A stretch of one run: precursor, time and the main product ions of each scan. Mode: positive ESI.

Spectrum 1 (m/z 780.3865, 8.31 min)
- top, 50-100%: 780.3836
- low, 0-4%: 89.0591, 119.0525, 123.0414, 133.0866, 139.1147, 153.0509, 163.0807, 181.0849, 193.0767, 195.0980, 197.0752, 207.1030, 223.0942, 253.1094, 285.1306, 289.1376, 295.1480, 351.1772, 363.2162

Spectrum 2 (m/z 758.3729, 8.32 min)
- top, 50-100%: 758.3704
- low, 0-4%: 87.0428, 89.0611, 133.0845, 137.0562, 147.0465, 165.0543, 177.1121, 181.0854, 195.0974, 208.1030, 237.1094, 311.1439, 327.1471, 337.2066, 369.1837, 439.1970

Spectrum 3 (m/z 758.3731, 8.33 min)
- top, 50-100%: 758.3705
- low, 0-4%: 85.0656, 89.0613, 119.0515, 147.0467, 163.0789, 165.0462, 237.1169, 267.1204, 329.1524, 339.1474, 381.1882, 393.1924, 393.2364

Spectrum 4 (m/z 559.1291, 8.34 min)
- top, 50-100%: 559.1307
- mid, 4-15%: 121.0634, 123.0394, 137.0562, 163.1096, 165.0508, 179.1079, 181.0849, 195.0988, 197.0800, 209.0746, 223.0637, 225.0635, 227.0368, 237.1089, 295.1505, 311.1505, 365.2971, 556.3597, 556.8575, 557.2885, 557.3689, 557.4162
- low, 0-4%: 309.1659

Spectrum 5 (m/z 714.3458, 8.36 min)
- top, 50-100%: 714.3461
- low, 0-4%: 89.0593, 123.0422, 133.0853, 137.0580, 147.0473, 163.0743, 197.0770, 210.1156, 221.1127, 225.0724, 237.1079, 295.1486, 311.1445, 323.1468, 325.1591, 327.1408, 369.1490, 411.1932

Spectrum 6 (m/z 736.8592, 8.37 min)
- top, 50-100%: 736.8584
- mid, 4-15%: 137.0578, 197.0777
- low, 0-4%: 123.0382, 181.0808, 210.0827, 275.0839, 339.1724, 409.2168, 435.1988, 733.4700

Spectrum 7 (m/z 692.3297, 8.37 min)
- top, 50-100%: 692.3328
- low, 0-4%: 89.0578, 119.0530, 133.0869, 144.0776, 163.0775, 181.0860, 195.1010, 291.1207, 307.1456, 351.1752, 353.1590, 401.1745, 441.2150, 689.3729, 689.4443, 690.4260

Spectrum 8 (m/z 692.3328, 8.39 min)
- top, 50-100%: 692.3321
- low, 0-4%: 133.0812, 137.0559, 165.0876, 181.0826, 193.0913, 237.1058, 251.1241, 296.1555, 351.2152, 367.1723, 688.4382, 689.3477, 689.4020

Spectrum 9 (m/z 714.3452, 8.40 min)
- top, 50-100%: 714.3424
- mid, 4-15%: 89.0597, 123.0381, 137.0568, 177.1106, 178.1003, 197.0770, 209.0751, 211.0943, 239.1216, 311.1176, 311.1493, 323.1529, 325.1610, 339.1748, 341.1560, 351.1797, 369.1851, 375.2798, 375.3228, 427.1882

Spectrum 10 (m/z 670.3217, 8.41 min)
- top, 50-100%: 670.3201
- mid, 4-15%: 193.0831, 237.1110, 295.1517
- low, 0-4%: 80.9507, 89.0604, 115.0756, 123.0368, 133.0837, 137.0589, 147.0466, 181.0852, 195.0982, 197.0787, 269.1352, 281.1369, 311.1475, 325.1600, 353.1457, 365.1560, 367.1341, 667.4140

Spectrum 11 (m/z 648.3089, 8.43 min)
- top, 50-100%: 648.3065
- mid, 4-15%: 123.0397, 209.0760, 255.1153
- low, 0-4%: 101.0610, 124.0852, 164.0822, 179.0697, 179.1050, 197.0735, 211.0889, 253.1054, 645.4376

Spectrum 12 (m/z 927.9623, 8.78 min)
- top, 50-100%: 927.9618
- mid, 4-15%: 133.0840, 137.0578, 925.3791
- low, 0-4%: 177.1139, 209.0757, 237.1088, 367.1724

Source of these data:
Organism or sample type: Diceros bicornis
Mass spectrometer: maXis
Study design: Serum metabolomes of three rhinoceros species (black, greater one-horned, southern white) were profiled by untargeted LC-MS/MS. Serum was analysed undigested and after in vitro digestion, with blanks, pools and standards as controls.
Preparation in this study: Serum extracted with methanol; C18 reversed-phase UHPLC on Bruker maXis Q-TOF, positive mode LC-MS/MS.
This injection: material: serum; extract: methanol; treatment: digested
Project: SD Zoo - Rhino serum - 2020
